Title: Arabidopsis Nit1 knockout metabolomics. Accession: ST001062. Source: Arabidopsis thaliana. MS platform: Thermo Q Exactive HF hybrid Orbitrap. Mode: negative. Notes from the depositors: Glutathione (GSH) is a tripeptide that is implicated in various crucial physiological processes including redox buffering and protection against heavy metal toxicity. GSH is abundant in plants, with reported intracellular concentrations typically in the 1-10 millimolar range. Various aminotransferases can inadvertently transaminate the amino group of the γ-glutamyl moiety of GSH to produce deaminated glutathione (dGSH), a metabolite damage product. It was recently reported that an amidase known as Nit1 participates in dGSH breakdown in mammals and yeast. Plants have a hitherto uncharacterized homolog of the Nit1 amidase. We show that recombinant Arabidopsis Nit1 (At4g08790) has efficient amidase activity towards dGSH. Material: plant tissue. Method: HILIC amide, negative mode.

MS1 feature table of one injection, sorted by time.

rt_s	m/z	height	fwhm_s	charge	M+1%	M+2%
646	170.832	6.8e5	25	-	-	-
646	160.841	4.3e5	26	-	-	-
646	133.013	3.2e5	12	-	-	-
646	146.938	2.5e5	23	-	-	-
646	132.867	2.4e5	5	-	-	-
650	209.949	3.4e6	31	1	13	14
650	213.883	3.0e5	37	-	-	-
652	143.864	2.2e5	23	-	-	-
658	224.909	9.5e5	76	-	-	-
658	192.023	2.8e5	108	-	-	-
659	133.013	5.7e5	23	-	-	-
660	191.019	3.7e6	134	-	-	-
661	201.847	3.4e5	64	-	-	-
661	189.857	2.2e6	142	-	-	-
661	101.023	6.0e5	10	-	-	-
661	132.867	2.5e5	5	-	-	-
662	91.002	2.0e6	68	-	-	-
662	143.864	2.2e5	11	-	-	-
663	240.902	6.1e5	173	-	-	-
663	185.865	2.2e5	135	-	-	-
664	101.023	4.9e5	2	-	-	-
666	187.860	3.4e6	142	-	-	-
666	197.852	1.7e6	66	-	-	-
666	195.855	1.3e6	65	-	-	-
666	199.849	8.1e5	65	-	-	-
666	141.867	3.8e5	30	-	-	-
667	191.855	3.4e5	138	-	-	-
670	222.874	6.2e5	81	-	-	-
670	132.867	3.0e5	9	-	-	-
670	226.869	2.7e5	73	-	-	-
670	141.867	3.3e5	20	-	-	-
676	224.871	5.3e5	86	-	-	-
676	132.867	2.7e5	5	-	-	-
678	101.023	5.6e5	2	-	-	-
679	132.867	2.7e5	4	-	-	-
680	133.013	5.4e5	14	-	-	-
684	103.919	2.2e5	2	-	-	-
687	103.919	2.3e5	6	-	-	-
691	132.867	3.2e5	5	-	-	-
691	101.023	5.7e5	2	-	-	-
692	133.013	5.2e5	11	1	6	-
694	190.928	5.1e5	94	-	-	-
694	141.867	2.9e5	26	-	-	-
695	103.919	2.8e5	5	-	-	-
695	112.985	5.0e5	4	-	-	-
697	154.973	2.5e5	18	-	-	-
698	180.973	9.8e5	37	-	-	-
698	256.955	2.4e5	64	-	-	-
699	146.938	4.2e5	49	-	-	-
699	103.919	2.8e5	5	-	-	-
699	152.978	2.5e5	32	-	-	-
700	178.977	6.8e5	37	-	-	-
700	206.972	4.4e5	43	-	-	-
700	132.867	3.3e5	8	-	-	-
700	215.880	2.7e5	128	-	-	-
700	134.864	2.2e5	102	-	-	-
702	239.904	1.3e6	90	1	1	-
702	101.023	6.6e5	15	-	-	-
703	146.938	4.1e5	19	-	-	-
704	154.973	2.8e5	21	-	-	-
706	212.884	7.7e5	115	-	-	-
706	170.883	5.3e5	111	-	-	-
706	213.916	2.6e5	88	-	-	-
708	103.919	3.1e5	14	-	-	-
708	60.474	2.1e5	94	-	-	-
710	133.013	5.8e5	14	-	-	-
710	195.905	2.7e6	94	-	-	-
710	168.886	1.6e6	117	-	-	-
711	128.034	1.6e6	103	-	-	-
712	122.893	3.5e5	44	-	-	-
716	103.919	2.6e5	2	-	-	-
717	132.867	2.9e5	4	-	-	-
717	133.013	6.4e5	8	-	-	-
719	186.897	3.4e5	104	-	-	-
719	146.938	3.3e5	31	-	-	-
720	133.013	6.3e5	4	-	-	-
722	103.919	2.7e5	9	-	-	-
723	101.023	4.7e5	2	-	-	-
725	101.023	5.3e5	3	-	-	-
726	101.023	6.2e5	21	1	6	-
726	141.867	3.1e5	20	-	-	-
728	103.919	2.5e5	3	-	-	-
729	275.997	4.6e5	105	-	-	-
730	103.919	2.5e5	2	-	-	-
731	91.002	2.0e6	64	-	-	-
731	216.877	3.7e6	117	-	-	-
731	242.900	3.9e5	82	-	-	-
732	128.034	1.8e6	53	-	-	-
732	133.013	6.8e5	11	-	-	-
733	132.867	2.8e5	9	-	-	-
733	112.984	6.0e5	27	-	-	-
734	103.919	2.4e5	2	-	-	-
735	133.013	7.2e5	6	-	-	-
739	103.919	2.3e5	10	-	-	-
740	132.867	2.4e5	3	-	-	-
743	132.867	2.5e5	8	-	-	-
752	141.867	3.0e5	54	-	-	-
754	122.893	2.2e5	5	-	-	-
755	133.013	7.5e5	19	-	-	-
758	101.023	4.7e5	11	-	-	-
758	395.882	2.2e5	72	-	-	-
759	133.013	7.2e5	2	-	-	-
766	91.002	2.0e6	10	-	-	-
769	101.023	4.8e5	3	-	-	-
769	132.867	2.6e5	5	-	-	-
770	101.023	3.3e5	2	-	-	-
773	101.023	3.6e5	2	-	-	-
774	129.975	2.3e5	39	-	-	-
774	112.984	5.5e5	15	-	-	-
777	91.002	2.0e6	59	-	-	-
778	133.013	8.0e5	131	-	-	-
781	129.975	2.3e5	9	-	-	-
784	162.939	3.3e5	44	-	-	-
787	101.023	3.4e5	3	-	-	-
790	112.984	5.2e5	6	-	-	-
790	162.939	3.4e5	4	-	-	-
790	486.877	2.2e5	74	-	-	-
791	162.939	3.2e5	2	-	-	-
796	129.975	2.2e5	12	-	-	-
799	245.895	6.3e5	123	-	-	-
799	162.939	3.6e5	8	-	-	-
799	243.899	1.6e6	109	-	-	-
804	101.023	3.7e5	4	-	-	-
804	119.946	2.1e5	3	-	-	-
807	316.921	7.5e5	94	-	-	-
807	401.899	5.3e5	81	-	-	-
809	119.946	2.2e5	3	-	-	-
811	119.946	2.3e5	2	-	-	-
813	119.946	2.1e5	1	-	-	-
814	231.943	1.4e6	103	-	-	-
814	162.939	4.4e5	15	-	-	-
814	101.023	3.6e5	11	-	-	-
817	119.946	2.3e5	3	-	-	-
818	162.939	4.4e5	3	-	-	-
820	119.946	2.4e5	2	-	-	-
823	162.939	4.7e5	4	-	-	-
824	100.932	2.2e5	3	-	-	-
826	417.873	2.7e5	64	-	-	-
827	101.023	3.4e5	4	-	-	-
828	119.946	2.6e5	3	-	-	-
829	112.985	3.9e5	1	-	-	-
829	100.932	2.4e5	5	-	-	-
832	119.946	2.4e5	5	-	-	-
834	162.939	5.5e5	12	-	-	-
837	162.939	5.3e5	1	-	-	-
838	100.932	3.1e5	11	-	-	-
840	134.894	2.3e5	16	-	-	-
840	101.023	3.0e5	3	-	-	-
840	116.927	2.1e5	3	-	-	-
843	101.023	2.6e5	2	-	-	-
843	116.927	2.2e5	2	-	-	-
844	100.933	3.4e5	2	-	-	-
848	162.939	6.3e5	14	-	-	-
848	116.927	2.7e5	4	-	-	-
848	134.894	2.3e5	2	-	-	-
849	134.894	2.6e5	3	-	-	-
850	116.927	2.8e5	2	-	-	-
851	100.932	4.5e5	2	-	-	-
852	112.985	3.4e5	2	-	-	-
853	101.023	3.1e5	10	-	-	-
853	134.894	2.5e5	2	-	-	-
855	162.939	6.1e5	8	-	-	-
855	119.946	3.8e5	25	-	-	-
855	134.894	2.8e5	3	-	-	-
857	161.913	2.2e5	3	-	-	-
859	161.913	2.2e5	1	-	-	-
860	144.922	2.6e5	11	-	-	-
861	162.939	6.7e5	5	-	-	-
861	112.984	4.2e5	6	-	-	-
861	119.946	4.2e5	2	-	-	-
861	161.913	2.2e5	7	-	-	-
862	116.928	3.8e5	1	-	-	-
863	134.894	4.0e5	8	-	-	-
863	115.920	3.5e5	2	-	-	-
865	144.922	3.1e5	4	-	-	-
865	91.002	1.9e6	4	-	-	-
866	115.920	3.5e5	4	-	-	-
867	116.927	4.2e5	6	-	-	-
867	144.922	3.4e5	3	-	-	-
868	101.023	2.8e5	7	-	-	-
868	115.920	4.0e5	2	-	-	-
869	128.034	2.0e6	107	-	-	-
869	116.927	4.2e5	4	-	-	-
869	134.894	3.5e5	3	-	-	-
870	115.920	4.1e5	2	1	2	-
870	144.922	3.6e5	3	-	-	-
871	134.894	3.0e5	2	-	-	-
871	134.894	3.5e5	1	-	-	-
871	121.943	2.2e5	12	-	-	-
872	91.002	1.9e6	6	-	-	-
872	116.928	3.9e5	2	-	-	-
872	115.920	4.5e5	4	-	-	-
875	101.023	2.2e5	2	-	-	-
875	91.002	1.8e6	9	-	-	-
875	115.920	4.8e5	2	-	-	-
875	144.922	4.2e5	5	-	-	-
876	112.985	3.9e5	2	1	3	-
877	134.894	4.1e5	2	-	-	-
878	116.927	4.4e5	8	-	-	-
881	115.920	5.6e5	6	-	-	-
